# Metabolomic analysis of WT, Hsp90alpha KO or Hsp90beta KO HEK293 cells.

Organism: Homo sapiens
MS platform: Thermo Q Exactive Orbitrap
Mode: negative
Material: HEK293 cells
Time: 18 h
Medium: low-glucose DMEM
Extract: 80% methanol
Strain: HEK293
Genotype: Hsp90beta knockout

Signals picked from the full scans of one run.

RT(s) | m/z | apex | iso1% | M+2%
601 | 402.005 | 6.8e4 | - | -
601 | 450.129 | 5.0e4 | - | -
601 | 107.053 | 4.7e4 | - | -
601 | 696.151 | 3.5e4 | - | -
601 | 128.045 | 3.3e4 | - | -
601 | 202.026 | 3.3e4 | - | -
603 | 155.002 | 4.3e5 | - | -
603 | 279.077 | 3.4e5 | - | -
603 | 206.010 | 1.6e5 | - | -
603 | 418.001 | 1.6e5 | - | -
603 | 286.978 | 9.9e4 | - | -
603 | 587.162 | 8.6e4 | - | -
603 | 527.088 | 8.1e4 | - | -
603 | 495.073 | 7.4e4 | - | -
603 | 592.106 | 7.2e4 | - | -
603 | 335.095 | 5.2e4 | - | -
603 | 255.077 | 5.2e4 | - | -
603 | 642.074 | 5.0e4 | - | -
603 | 127.076 | 4.6e4 | - | -
603 | 511.161 | 4.5e4 | - | -
603 | 207.938 | 4.3e4 | - | -
603 | 100.040 | 4.1e4 | - | -
603 | 168.067 | 3.7e4 | - | -
604 | 505.106 | 2.2e5 | - | -
604 | 543.016 | 9.0e4 | - | -
604 | 620.092 | 7.7e4 | - | -
604 | 652.108 | 6.0e4 | - | -
604 | 179.014 | 5.8e4 | - | -
604 | 227.087 | 4.8e4 | - | -
604 | 328.962 | 4.7e4 | - | -
605 | 126.011 | 4.5e5 | - | -
605 | 521.033 | 4.4e5 | 8 | 16
605 | 630.126 | 1.7e5 | - | -
605 | 396.018 | 1.2e5 | - | -
605 | 755.149 | 1.2e5 | - | -
605 | 292.036 | 9.3e4 | - | -
605 | 221.984 | 7.9e4 | - | -
605 | 396.006 | 4.6e4 | - | -
605 | 170.046 | 4.4e4 | - | -
605 | 190.999 | 3.8e4 | - | -
606 | 79.957 | 4.1e5 | - | -
606 | 405.119 | 1.3e5 | - | -
606 | 431.091 | 5.0e4 | - | -
606 | 195.051 | 4.1e4 | - | -
607 | 411.139 | 3.8e5 | - | -
607 | 149.045 | 3.0e5 | - | -
607 | 401.130 | 2.3e5 | - | -
607 | 136.892 | 2.0e5 | - | -
607 | 205.082 | 1.6e5 | - | -
607 | 191.020 | 1.1e5 | - | -
607 | 192.051 | 8.0e4 | - | -
607 | 170.997 | 6.9e4 | - | -
607 | 184.061 | 6.1e4 | - | -
607 | 158.127 | 5.7e4 | - | -
607 | 140.072 | 5.6e4 | - | -
607 | 536.999 | 5.6e4 | - | -
607 | 182.046 | 5.3e4 | - | -
607 | 192.079 | 4.4e4 | - | -
609 | 172.098 | 5.5e5 | 12 | -
609 | 749.094 | 5.5e5 | 24 | 35
609 | 874.114 | 4.0e5 | 37 | 29
609 | 220.050 | 3.4e5 | - | -
609 | 190.072 | 3.1e5 | - | -
609 | 211.001 | 3.1e5 | - | -
609 | 167.021 | 2.2e5 | - | -
609 | 341.109 | 2.0e5 | - | -
609 | 374.037 | 2.0e5 | - | -
609 | 202.072 | 1.8e5 | - | -
609 | 173.082 | 1.5e5 | - | -
609 | 123.999 | 1.5e5 | - | -
609 | 250.020 | 1.3e5 | - | -
609 | 646.054 | 1.3e5 | - | -
609 | 232.065 | 1.2e5 | - | -
609 | 771.075 | 1.2e5 | - | -
609 | 363.097 | 1.1e5 | - | -
609 | 896.095 | 1.1e5 | - | -
609 | 506.122 | 9.6e4 | - | -
609 | 213.008 | 8.7e4 | - | -
609 | 324.098 | 7.7e4 | - | -
609 | 292.058 | 7.2e4 | - | -
609 | 410.013 | 5.8e4 | - | -
609 | 182.059 | 4.8e4 | - | -
610 | 124.001 | 3.5e5 | - | -
610 | 245.114 | 3.4e5 | 13 | -
610 | 999.135 | 2.1e5 | - | -
610 | 123.970 | 2.1e5 | - | -
610 | 305.064 | 2.1e5 | - | -
610 | 220.093 | 1.4e5 | - | -
610 | 222.047 | 1.4e5 | - | -
610 | 316.080 | 1.2e5 | - | -
610 | 217.083 | 1.1e5 | - | -
610 | 231.098 | 1.1e5 | - | -
610 | 110.976 | 1.1e5 | - | -
610 | 190.039 | 9.9e4 | - | -
610 | 218.078 | 9.1e4 | - | -
610 | 165.019 | 8.4e4 | - | -
611 | 168.036 | 4.3e5 | - | -
611 | 154.028 | 3.6e5 | - | -
611 | 347.103 | 3.2e5 | - | -
611 | 162.068 | 3.0e5 | - | -
611 | 292.090 | 2.6e5 | - | -
611 | 395.145 | 1.8e5 | - | -
611 | 250.093 | 1.6e5 | - | -
611 | 198.017 | 1.6e5 | - | -
611 | 107.225 | 1.4e5 | - | -
611 | 97.041 | 1.3e5 | - | -
611 | 261.066 | 1.0e5 | - | -
611 | 82.470 | 8.1e4 | - | -
611 | 294.087 | 4.4e4 | - | -
612 | 256.113 | 4.8e5 | - | -
612 | 109.041 | 4.7e5 | - | -
612 | 326.065 | 3.3e5 | - | -
612 | 161.981 | 2.1e5 | - | -
612 | 285.120 | 2.1e5 | - | -
612 | 156.025 | 2.0e5 | - | -
612 | 188.068 | 1.5e5 | - | -
612 | 359.169 | 1.5e5 | - | -
612 | 380.104 | 1.2e5 | - | -
612 | 267.988 | 1.2e5 | - | -
612 | 291.131 | 1.1e5 | - | -
612 | 872.128 | 7.6e4 | - | -
612 | 93.632 | 5.9e4 | - | -
613 | 171.972 | 2.9e5 | - | -
613 | 277.051 | 2.3e5 | - | -
613 | 290.088 | 2.3e5 | - | -
613 | 160.061 | 1.8e5 | - | -
613 | 328.062 | 1.2e5 | - | -
613 | 223.503 | 1.2e5 | - | -
613 | 78.717 | 8.5e4 | - | -
613 | 364.118 | 5.1e4 | - | -
613 | 70.046 | 4.4e4 | - | -
613 | 81.953 | 4.1e4 | - | -
613 | 117.143 | 3.8e4 | - | -
615 | 145.073 | 3.1e5 | - | -
615 | 207.126 | 2.2e5 | - | -
615 | 124.016 | 1.6e5 | - | -
615 | 91.967 | 1.1e5 | - | -
615 | 265.990 | 5.2e4 | - | -
615 | 117.140 | 4.5e4 | - | -
615 | 101.687 | 3.8e4 | - | -
616 | 145.071 | 4.3e5 | - | -
616 | 145.015 | 3.9e5 | - | -
616 | 123.949 | 2.6e5 | - | -
616 | 330.481 | 2.4e5 | - | -
616 | 248.979 | 2.2e5 | - | -
616 | 301.983 | 2.1e5 | - | -
616 | 328.484 | 1.6e5 | - | -
616 | 356.982 | 1.6e5 | - | -
616 | 246.982 | 1.5e5 | - | -
616 | 462.989 | 1.4e5 | - | -
616 | 199.970 | 1.3e5 | - | -
616 | 464.986 | 1.2e5 | - | -
616 | 305.976 | 9.2e4 | - | -
616 | 182.035 | 8.6e4 | - | -
616 | 383.103 | 8.4e4 | - | -
616 | 89.103 | 8.3e4 | - | -
616 | 240.982 | 4.6e4 | - | -
616 | 128.048 | 4.0e4 | - | -
616 | 101.072 | 3.9e4 | - | -
617 | 89.970 | 5.5e5 | - | -
617 | 80.975 | 4.2e5 | - | -
617 | 144.970 | 3.5e5 | - | -
617 | 303.979 | 2.1e5 | - | -
617 | 125.001 | 1.7e5 | - | -
617 | 108.920 | 1.6e5 | - | -
617 | 238.984 | 1.4e5 | - | -
617 | 411.983 | 1.3e5 | - | -
617 | 170.911 | 8.0e4 | - | -
617 | 351.407 | 7.3e4 | - | -
617 | 142.038 | 4.5e4 | - | -
617 | 276.057 | 4.5e4 | - | -
617 | 288.128 | 4.2e4 | - | -
618 | 125.946 | 2.5e5 | - | -
618 | 106.923 | 1.7e5 | - | -
618 | 357.981 | 9.9e4 | - | -
618 | 838.021 | 7.5e4 | - | -
618 | 266.983 | 3.4e4 | - | -
619 | 74.940 | 2.4e5 | - | -
619 | 82.972 | 1.9e5 | - | -
619 | 355.984 | 1.7e5 | - | -
619 | 145.075 | 1.6e5 | - | -
619 | 354.986 | 1.4e5 | - | -
619 | 327.486 | 1.2e5 | - | -
619 | 168.914 | 1.1e5 | - | -
619 | 89.102 | 9.4e4 | - | -
619 | 328.962 | 8.4e4 | - | -
619 | 144.992 | 8.1e4 | - | -
619 | 126.998 | 6.7e4 | - | -
620 | 329.483 | 1.9e5 | - | -
620 | 154.993 | 1.3e5 | - | -
620 | 418.000 | 1.2e5 | - | -
620 | 331.480 | 1.2e5 | - | -
620 | 288.120 | 1.1e5 | - | -
620 | 192.958 | 9.7e4 | - | -
620 | 127.943 | 9.3e4 | - | -
620 | 366.976 | 8.0e4 | - | -
620 | 197.022 | 7.5e4 | - | -
620 | 176.981 | 5.9e4 | - | -
620 | 460.993 | 5.9e4 | - | -
620 | 319.107 | 5.5e4 | - | -
